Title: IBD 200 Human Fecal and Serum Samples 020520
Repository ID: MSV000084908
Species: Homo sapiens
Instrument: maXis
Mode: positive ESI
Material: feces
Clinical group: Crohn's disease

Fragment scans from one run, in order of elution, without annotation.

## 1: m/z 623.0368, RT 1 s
mz	Rel. Int.
623.0315	100
540.0058	91
477.9881	33
558.0176	25
475.9935	16
455.9882	16
393.9712	14
415.9731	11
541.0067	10
413.9784	9
331.9555	6
351.9594	5
457.9874	5
373.9649	4

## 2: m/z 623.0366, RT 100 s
mz	Rel. Int.
623.0327	100
540.0057	85
477.9907	32
558.0150	24
393.9719	14
455.9888	14
475.9941	14
415.9724	9
541.0078	9
413.9766	7
331.9537	7
457.9838	5
559.0266	4
351.9619	4

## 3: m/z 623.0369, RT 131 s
mz	Rel. Int.
623.0323	100
540.0063	93
477.9878	29
558.0163	25
475.9953	18
393.9715	14
455.9892	13
541.0098	9
415.9714	8
331.9533	8
413.9756	8
351.9605	7
289.9425	5
353.9581	5

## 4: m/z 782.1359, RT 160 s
mz	Rel. Int.
144.0809	100
161.1078	18
145.0827	13
622.0239	13
162.1101	4
146.0834	3

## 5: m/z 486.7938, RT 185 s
mz	Rel. Int.
199.1809	100
86.0969	88
227.1770	38
229.1189	26
303.2053	17
216.0955	16
185.1631	12
186.1220	12
444.2066	11
200.1796	10
201.1234	9
417.2532	9
258.1073	9
215.1409	8

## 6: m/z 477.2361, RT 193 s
mz	Rel. Int.
477.2302	100
120.0801	11
201.1213	8
197.1315	7
86.0957	6
136.0752	5
225.1009	4
316.1428	4
215.0784	4
143.1246	4
246.1194	3
185.0560	3
408.1105	3
159.0786	3

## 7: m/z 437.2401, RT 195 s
mz	Rel. Int.
437.2363	100
86.0976	16
120.0793	10
188.0709	9
84.0803	4
70.0669	4
213.1225	4
149.0547	4
295.1011	4
305.0594	4
185.1606	4
319.1626	4
205.0879	3
167.1221	3

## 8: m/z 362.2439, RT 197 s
mz	Rel. Int.
362.2412	100
86.0979	11
120.0800	11
84.0803	6
188.0722	6
105.0704	5
152.0689	5
230.0266	5
196.0738	5
84.0466	4

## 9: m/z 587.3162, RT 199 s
mz	Rel. Int.
457.2337	100
457.7370	44
233.1657	26
261.1598	13
458.2345	11
129.1007	10
234.1664	9
408.7105	8
70.0663	6
262.1644	6
211.1505	6
503.2764	6
86.0962	5
357.1765	5

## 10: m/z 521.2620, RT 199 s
mz	Rel. Int.
521.2576	100
120.0804	4
116.0695	2
203.0980	2
129.1046	2
486.2179	2
136.0733	2
150.0611	1
297.1063	1
182.0807	1
397.1620	1
229.1146	1
149.0993	1

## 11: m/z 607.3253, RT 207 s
mz	Rel. Int.
272.1755	100
607.3201	40
300.1711	32
457.7359	25
159.0929	24
598.8062	16
428.2241	14
283.1476	13
273.1760	10
170.0601	9
385.2624	9
255.1465	9
101.0716	8
514.2930	8

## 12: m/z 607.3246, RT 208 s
mz	Rel. Int.
272.1759	100
300.1695	41
255.1510	37
159.0902	32
598.8046	31
273.1759	27
457.7397	26
428.2265	25
599.3096	23
604.3599	21
448.7333	21
170.0608	19
101.0715	19
187.0888	17

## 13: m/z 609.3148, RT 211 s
mz	Rel. Int.
609.3099	100
227.1730	3
101.0692	3
86.0966	2
272.1749	2
215.1410	2
185.1275	2
324.1678	2
187.1476	2
110.0692	2
244.0926	2
268.0950	2
375.1854	2
274.0355	2

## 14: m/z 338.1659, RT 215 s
mz	Rel. Int.
243.1234	100
336.1533	89
159.0970	82
124.0751	77
180.1034	70
277.0946	69
116.0706	65

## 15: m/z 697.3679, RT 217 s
mz	Rel. Int.
697.3619	100
392.1853	2
490.1369	2
447.2293	2
70.0677	2

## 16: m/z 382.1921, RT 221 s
mz	Rel. Int.
382.1891	100
379.6823	10
180.1018	7
177.1076	7
303.1416	6
86.0972	6
120.0832	5
176.1058	5
228.0871	4
380.1844	4
222.1332	4
111.0444	4
261.1254	4
331.1675	3

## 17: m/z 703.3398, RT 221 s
mz	Rel. Int.
701.3958	100
362.1021	30
475.1871	23
447.1915	19
588.2678	16
560.2690	12
229.1600	8
229.1206	8
644.0073	7
399.1898	6
344.0927	6
363.0997	6
360.1550	6
86.0968	6

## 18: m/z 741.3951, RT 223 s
mz	Rel. Int.
741.3877	100
185.1657	1
239.1306	1
89.0609	1
318.1879	1
86.0957	1
536.2541	1
483.2339	1
463.8815	1

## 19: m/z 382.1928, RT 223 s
mz	Rel. Int.
382.1885	100
120.0800	15
221.1270	9
379.6772	8
180.0999	5
138.0914	5
380.1867	5
185.1650	5
99.0450	4
305.1249	4

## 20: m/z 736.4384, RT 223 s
mz	Rel. Int.
133.0873	100
177.1098	65
719.4056	59
89.0609	47
720.4064	34
173.0795	24
90.0614	23
349.1840	21
305.1676	20

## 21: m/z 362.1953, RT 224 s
mz	Rel. Int.
362.1915	100
173.1281	67
129.1015	52
184.0447	32
120.0862	16
226.1150	15
244.1377	15
198.1213	14
197.0897	13
171.1139	12
177.1142	12
175.1004	11
113.0677	11
209.0896	11

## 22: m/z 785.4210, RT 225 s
mz	Rel. Int.
785.4142	100
133.0829	2
781.4619	2
449.2329	1
428.1997	1
256.1642	1
474.2537	1
343.1942	1
272.1596	1

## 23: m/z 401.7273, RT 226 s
mz	Rel. Int.
149.0592	100
250.1067	42
386.1580	35
238.1042	23
313.1064	20
133.0869	19
391.1971	17
177.0515	16
331.1773	16
89.0616	16
129.1020	14
120.0812	13
245.1443	13
393.2137	11

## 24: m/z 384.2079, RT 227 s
mz	Rel. Int.
384.2040	100
89.0604	13
381.6917	11
133.0846	10
144.0762	4
116.0690	4
177.1102	4
382.1410	3
381.1931	3
297.1098	3
175.0079	3
131.0720	3
382.1939	3
211.0277	3

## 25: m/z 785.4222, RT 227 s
mz	Rel. Int.
785.4127	100
477.2044	3
219.1566	3
221.1407	3
621.8453	3

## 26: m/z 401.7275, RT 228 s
mz	Rel. Int.
149.0601	100
386.1593	41
177.0522	31
205.0486	28
250.1096	25
133.0845	23
313.1074	22
238.1071	19
89.0602	11
193.0515	8
341.1019	8
87.0438	6
158.9990	6
231.0561	5

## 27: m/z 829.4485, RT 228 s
mz	Rel. Int.
829.4417	100
134.0894	2
243.1356	2
826.4449	2
808.4765	2
133.0856	2
89.0586	1
826.9916	1
826.3675	1
682.4080	1
643.3489	1

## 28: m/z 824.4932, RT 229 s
mz	Rel. Int.
133.0859	100
824.4815	56
89.0604	48
177.1103	33
175.0960	29
199.0975	29
125.0674	28
87.0448	26
807.4493	26
217.1144	24
131.0687	24
291.0907	23

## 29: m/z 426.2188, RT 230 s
mz	Rel. Int.
426.2145	100
89.0596	4
423.7134	4
133.0853	3
423.2021	3
144.0774	2
331.1726	2
299.1346	2
123.0375	2
424.1768	2
244.1657	2
86.0937	2
261.1364	2

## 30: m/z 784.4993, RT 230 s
mz	Rel. Int.
133.0865	100
177.1124	56
89.0604	52
87.0426	20
767.4684	17
131.0673	14
768.4775	12
136.0738	10

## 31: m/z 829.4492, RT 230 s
mz	Rel. Int.
829.4415	100
811.4853	8
644.0134	5
673.2214	5

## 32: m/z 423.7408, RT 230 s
mz	Rel. Int.
133.0845	100
89.0593	81
301.1520	62
87.0450	61
393.2059	50
177.1161	48
179.0214	36
137.0602	32
360.1054	31
187.1056	30
412.0282	28
266.1387	27
375.2245	26
180.0953	26

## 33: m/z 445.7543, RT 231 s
mz	Rel. Int.
89.0608	100
133.0865	80
444.1958	40
391.1914	40
261.1229	32
419.2155	31
120.0823	31
83.0492	30
70.0669	30
421.2616	26
437.2335	23
392.2043	22
111.0447	22
193.1383	20

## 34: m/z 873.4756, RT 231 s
mz	Rel. Int.
873.4705	100
133.0827	3
870.5268	3
628.3279	2

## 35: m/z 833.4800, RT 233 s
mz	Rel. Int.
833.4725	100
829.4333	5
133.0849	4
177.1128	3
644.0073	2
830.4272	2
89.0612	2
86.0977	2

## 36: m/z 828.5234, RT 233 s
mz	Rel. Int.
133.0850	100
828.5279	96
177.1133	88
811.4983	73
87.0441	65
812.4861	46
644.0264	40
531.1403	36
134.0904	34
710.2772	31
807.4509	31

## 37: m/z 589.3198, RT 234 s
mz	Rel. Int.
589.3133	100
362.1714	26
461.2414	11
586.3025	10
133.0847	10
433.2402	9
219.1495	8
215.1033	8
187.1075	6
586.8087	6
89.0602	6
247.1478	5
177.1127	4
393.2094	4

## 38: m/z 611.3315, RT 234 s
mz	Rel. Int.
611.3268	100
608.3104	13
177.1112	9
133.0832	8
608.8198	6
303.1681	6
87.0434	5
609.3232	5
199.1815	5
385.1943	4
89.0583	4
120.0796	4
215.1399	4
159.0917	3

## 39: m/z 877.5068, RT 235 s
mz	Rel. Int.
877.4958	100
875.3919	5
873.5421	3
875.4592	3
574.3725	3
857.5242	2

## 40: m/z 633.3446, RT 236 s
mz	Rel. Int.
633.3380	100
630.3260	14
630.8252	8
133.0848	6
303.1713	5
89.0610	4
437.2342	4
349.1843	3
305.1574	3
180.1014	3
219.1250	3
631.3368	3
296.1525	3
261.1295	2

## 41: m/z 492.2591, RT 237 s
mz	Rel. Int.
492.2542	100
89.0592	5
489.7444	5
180.0993	4
489.2406	3
133.0844	3
206.0791	3
177.1119	3
391.1985	3
199.1016	2
393.2069	2
349.1878	2
419.2353	2
489.2817	2

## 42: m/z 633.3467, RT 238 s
mz	Rel. Int.
633.3387	100
630.3290	13
630.8323	10
133.0853	8
89.0602	7
631.3363	4
177.1114	3
305.1558	2
261.1380	2
243.1263	2
622.3471	2
437.2329	2
419.2293	2
349.1844	2

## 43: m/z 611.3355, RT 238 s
mz	Rel. Int.
133.0866	100
89.0593	60
608.3153	50
177.1118	39
608.8181	38
239.1496	18
87.0460	18
331.1730	17
609.3220	15
287.1442	14
437.2423	14
349.1867	13
113.0608	12
195.1201	12

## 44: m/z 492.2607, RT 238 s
mz	Rel. Int.
492.2554	100
89.0607	74
133.0853	72
144.0767	55
166.0893	33
177.1122	32
188.1034	28
87.0458	19
221.1399	16
180.1022	14
131.0696	13
134.0920	10
206.0816	9
254.1460	9

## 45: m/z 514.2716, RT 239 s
mz	Rel. Int.
514.2664	100
511.7606	6
133.0851	5
166.0878	3
481.2692	3
307.2457	3
388.1749	2
89.0603	2
177.1181	2
512.2573	2
188.1007	2
274.1406	2
267.0973	2
303.1701	2

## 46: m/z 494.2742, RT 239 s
mz	Rel. Int.
494.2693	100
89.0599	5
133.0865	4
491.2612	4
491.7652	4
166.0890	3
144.0773	3
492.2513	3
177.1118	3
492.7603	2
188.1024	2
221.1433	1
210.1171	1
134.0930	1

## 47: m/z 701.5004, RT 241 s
mz	Rel. Int.
701.4921	100
699.3781	53
699.8773	50
699.4681	2

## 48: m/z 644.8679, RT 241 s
mz	Rel. Int.
133.0854	100
89.0590	45
177.1120	32
349.1838	29
525.2913	23
437.2316	23
305.1569	21
481.2594	21
287.1451	18
243.1202	16
393.2062	16
113.0590	15
261.1320	15
303.1670	14

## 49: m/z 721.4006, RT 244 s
mz	Rel. Int.
721.3903	100
133.0855	26
718.3755	17
89.0590	12
718.8864	11
177.1138	10
710.4030	6
221.1378	6
710.9016	5
331.1724	5
283.1758	5
719.4005	5
349.1848	5
305.1545	4

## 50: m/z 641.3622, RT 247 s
mz	Rel. Int.
133.0850	100
89.0595	71
177.1107	57
227.1755	35
145.0851	19
221.1376	18
326.2426	15
90.0655	12
638.3539	12
199.1823	11
327.2079	10
639.2980	9
87.0451	8
371.2326	8

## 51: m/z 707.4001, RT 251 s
mz	Rel. Int.
707.3940	100
133.0867	26
89.0605	12
177.1118	9
131.0700	7
704.9045	7
696.3994	5
704.3861	5
221.1392	4
166.0903	4
437.2403	3
705.4060	3
696.8947	3
254.1434	3

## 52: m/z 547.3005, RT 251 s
mz	Rel. Int.
545.2855	100
545.6197	66
133.0853	59
89.0590	54
481.2601	37
393.2086	35
437.2350	34
525.2908	31
177.1120	24
349.1811	19
305.1566	15
261.1319	13
438.2346	13
217.1061	12

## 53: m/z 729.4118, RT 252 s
mz	Rel. Int.
729.4047	100
133.0857	18
726.9368	9
727.4285	9
89.0614	7
221.1352	7
177.1145	7
726.3948	4
718.4132	4
349.1849	4
719.4216	4
393.2112	3
657.3648	3
131.0734	3

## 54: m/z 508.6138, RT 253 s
mz	Rel. Int.
508.6097	100
506.5988	24
133.0851	20
506.9366	18
89.0597	15
177.1129	12
144.0759	9
481.2625	7
166.0904	6
221.1365	5
375.1989	5
437.2349	4
117.0930	4
493.2702	3

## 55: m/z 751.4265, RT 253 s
mz	Rel. Int.
751.4198	100
133.0863	31
177.1120	28
89.0602	20
748.9431	15
749.4404	11
437.2364	8
221.1407	8
740.4207	6
219.1231	6
87.0436	5
525.2950	4
569.3135	4
748.4085	4

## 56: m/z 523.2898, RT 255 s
mz	Rel. Int.
523.2840	100
521.2762	27
133.0857	25
521.6130	16
144.0760	11
177.1119	10
89.0591	8
469.3039	7
166.0881	5
481.2600	5
449.2373	3
155.1027	3
261.1382	3
437.2359	3

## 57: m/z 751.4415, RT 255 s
mz	Rel. Int.
133.0857	100
177.1124	76
89.0590	61
221.1376	21
371.2293	18
87.0448	17
178.1176	17
459.2790	15
309.1918	15
748.4123	13
131.0721	13
749.4446	13
415.2565	12
175.0968	11

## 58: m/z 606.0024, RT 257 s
mz	Rel. Int.
133.0861	100
89.0604	53
177.1133	38
569.3205	37
481.2616	33
525.2899	30
589.3019	26
604.3141	22
349.1852	22
603.9865	21
482.2326	19
305.1612	19
393.2099	18
437.2369	16

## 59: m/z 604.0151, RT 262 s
mz	Rel. Int.
133.0852	100
89.0603	67
177.1116	60
144.0759	21
221.1384	18
87.0437	17
166.0891	16
188.1027	16
131.0710	12
102.0680	11
155.0982	11
582.3153	10
145.0827	9
124.0797	9

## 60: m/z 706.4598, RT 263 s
mz	Rel. Int.
706.4550	100
631.2791	7
177.1131	6
133.0880	6
87.0435	6
89.0601	6
175.0888	6
569.3193	5
500.7981	4
525.2841	4
644.0070	4
261.1371	3
468.2441	3

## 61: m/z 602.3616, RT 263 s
mz	Rel. Int.
133.0857	100
89.0602	62
177.1109	42
102.0679	17
221.1407	12
144.0755	10
166.0894	10
175.0954	9
569.3146	9
145.0849	9
464.2214	8
124.0799	6
101.0608	6
437.2323	5

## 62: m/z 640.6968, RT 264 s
mz	Rel. Int.
133.0853	100
177.1113	61
89.0603	52
144.0775	21
166.0895	17
638.3056	16
155.0992	13
437.2328	11
639.0181	11
613.3280	10
638.6835	10
87.0430	10
232.1270	9
470.2335	9

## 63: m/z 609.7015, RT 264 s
mz	Rel. Int.
89.0585	100
591.3177	88
490.2302	84
365.1462	68
133.0859	63
280.1642	61
177.1100	60
166.0900	50
407.2667	35
607.3051	34
144.0761	29
569.3121	27
343.1674	27
466.2273	23

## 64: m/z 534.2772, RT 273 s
mz	Rel. Int.
447.2421	100
429.2325	77
465.2544	65
483.2619	37
430.2332	31
411.2213	30
393.2101	21
466.2592	21
448.2452	19
511.2569	15
481.2442	14
484.2669	13
493.2474	12
412.2220	10

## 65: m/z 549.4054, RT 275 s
mz	Rel. Int.
549.3981	100
453.2542	14
180.1003	10
158.0946	8
343.1603	8
421.2357	8
175.1223	7
547.3513	7
227.1397	7
463.2026	7
510.3336	6
109.1013	6
80.9467	6
258.1112	6

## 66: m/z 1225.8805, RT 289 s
mz	Rel. Int.
373.2734	100
817.5815	84
818.5835	41
391.2835	40
355.2623	33
374.2766	28
799.5712	22
800.5712	12
819.5864	11
392.2863	9
356.2662	8
781.5635	6
801.5755	5
375.2823	4

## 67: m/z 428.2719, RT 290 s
mz	Rel. Int.
355.2637	100
356.2664	28
337.2505	17
411.2224	9
373.2749	8
357.2688	7
199.1478	6
207.1329	6
105.0695	5
161.1322	5
213.1651	5
261.1859	4
319.2460	4
159.1159	4

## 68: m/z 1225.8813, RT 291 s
mz	Rel. Int.
373.2730	100
817.5817	59
391.2839	45
355.2658	41
818.5832	38
799.5742	27
374.2762	23
819.5817	12
392.2896	11
781.5657	11
356.2667	9
815.5641	7
821.4289	6
800.5684	6

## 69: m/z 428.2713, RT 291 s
mz	Rel. Int.
355.2631	100
356.2678	24
373.2734	18
357.2688	10
337.2541	6
260.1729	5
241.1966	5
411.2242	5
173.1309	5
374.2808	5
213.1680	4
229.1608	4
242.1994	4
199.1464	4

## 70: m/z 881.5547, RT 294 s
mz	Rel. Int.
355.2632	100
373.2706	73
389.2658	48
407.2803	48
371.2622	42
353.2447	23
356.2695	19
357.2778	17
337.2516	16
372.2617	11
390.2736	10
473.3115	7
374.2797	7
354.2383	7

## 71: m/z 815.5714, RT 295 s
mz	Rel. Int.
373.2734	100
389.2704	53
371.2582	50
355.2636	48
407.2774	24
374.2789	22
353.2422	16
390.2713	16
391.2795	14
387.2507	8
356.2703	8
375.2747	8
102.0674	7
354.2452	7

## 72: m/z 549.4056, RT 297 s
mz	Rel. Int.
549.4003	100
413.2371	13
175.1210	10
321.2542	9
145.0984	9
395.2306	8
393.2186	8
547.3652	7
546.3920	7
494.1987	6
528.3763	6
337.2638	6
157.1351	6
410.1697	6

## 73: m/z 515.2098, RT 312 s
mz	Rel. Int.
142.9390	100
162.1128	41
395.2527	21
237.1102	7
457.1927	6
397.2596	6
396.2588	5
144.9323	5
123.0782	5
197.0817	5
397.3105	5

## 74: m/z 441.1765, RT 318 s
mz	Rel. Int.
252.1387	100
196.1115	39
253.1420	19
117.0708	10
224.1077	8
91.0537	8
197.1163	6
195.1139	4
118.0727	3

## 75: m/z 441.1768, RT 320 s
mz	Rel. Int.
252.1383	100
196.1122	39
253.1399	22
117.0693	9
91.0534	6
224.1062	5
195.1222	4
197.1162	4

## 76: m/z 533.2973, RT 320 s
mz	Rel. Int.
533.2939	100
363.1634	25
475.2839	9
515.2771	5
531.2498	5
495.2342	5
140.0680	5
193.0838	5
142.9454	4
364.1726	4
305.1601	4
463.2374	4
530.3482	4

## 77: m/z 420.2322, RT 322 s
mz	Rel. Int.
295.1459	100
166.0859	33
296.1462	21
130.0656	15
180.0999	8
167.0902	6
280.1227	4
81.0695	4
178.0834	4
253.1941	4
137.0594	4
297.8684	4
123.0435	4
235.1204	3

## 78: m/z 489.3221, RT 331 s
mz	Rel. Int.
489.3182	100
487.3027	6
100.0757	4
261.1837	4
119.0833	4
357.2870	4
337.2550	3
309.2610	3
79.0542	3
241.1609	3
80.9495	3
310.2529	3
465.2451	3
243.1708	3

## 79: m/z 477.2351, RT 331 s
mz	Rel. Int.
266.1535	100
475.3382	46
267.1569	18
123.0539	5
210.1265	5
211.1318	4
475.2907	3

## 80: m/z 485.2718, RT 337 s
mz	Rel. Int.
162.1115	100
437.2603	24
123.0425	11
426.1962	9
163.1121	9
102.0915	7
342.1817	6
429.2261	5
324.1591	5
195.1010	5
438.2646	4
282.1439	4
428.1970	4
90.9768	4

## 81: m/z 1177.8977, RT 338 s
mz	Rel. Int.
357.2791	100
375.2890	30
358.2829	26
376.2934	7
359.2839	3
749.5703	3

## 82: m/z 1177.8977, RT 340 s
mz	Rel. Int.
357.2791	100
375.2892	35
358.2795	26
376.2942	6
749.5692	6
750.5809	5
339.2687	4

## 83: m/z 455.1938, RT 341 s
mz	Rel. Int.
266.1530	100
267.1552	24
210.1280	17
211.1350	3
193.1010	3

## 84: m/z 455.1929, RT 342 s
mz	Rel. Int.
266.1545	100
267.1569	22
207.0907	21
210.1276	13
300.1506	9
179.0820	6
208.0980	5
271.1351	4
401.1954	4
178.0786	4
209.0773	4
328.1552	3
107.0866	3
211.1316	3

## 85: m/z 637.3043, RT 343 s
mz	Rel. Int.
335.1343	100
637.2950	59
224.0645	44
313.1515	26
336.1355	24
347.1350	19
387.1350	19
617.2922	10
348.1431	9
209.0866	8
618.2895	7
512.2148	7
180.1038	6
365.1425	6

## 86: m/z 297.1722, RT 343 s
mz	Rel. Int.
180.1015	100
166.0859	86
131.0729	62
154.0755	55
125.0833	45
126.0903	34
110.0609	14
164.0706	13
271.1427	13
179.0956	11
138.0902	10
181.1020	9
132.0822	9
123.0791	9

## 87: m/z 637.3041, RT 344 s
mz	Rel. Int.
335.1336	100
637.2971	47
347.1331	45
224.0647	37
313.1487	36
336.1360	25
387.1305	16
512.2079	10
617.2952	6
314.1560	5
197.0772	5
348.1344	5
511.2291	5
353.1454	4

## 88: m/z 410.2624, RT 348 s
mz	Rel. Int.
355.2665	100
391.2868	60
373.2767	48
356.2643	42
327.2699	31
309.2529	30
337.2517	29
328.2696	26
357.2704	25
159.1142	24
145.0997	24
147.1163	21
207.1377	20
211.1459	17

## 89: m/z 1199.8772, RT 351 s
mz	Rel. Int.
415.2822	100
416.2859	23
807.5753	19
808.5773	11
413.2682	5
809.5783	4
417.2901	3

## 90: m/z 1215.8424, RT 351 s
mz	Rel. Int.
823.5417	100
824.5455	53
1215.8265	51
821.5212	29
829.5593	18
827.5498	14
822.5262	14
841.5454	13
1213.8071	12
825.5441	10
437.2620	9
842.5471	7
357.2808	7
830.5671	6

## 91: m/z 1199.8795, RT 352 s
mz	Rel. Int.
415.2813	100
416.2854	34
805.5582	14
806.5601	11
807.5663	10
413.2647	7
417.2882	5
808.5822	4
414.2690	3
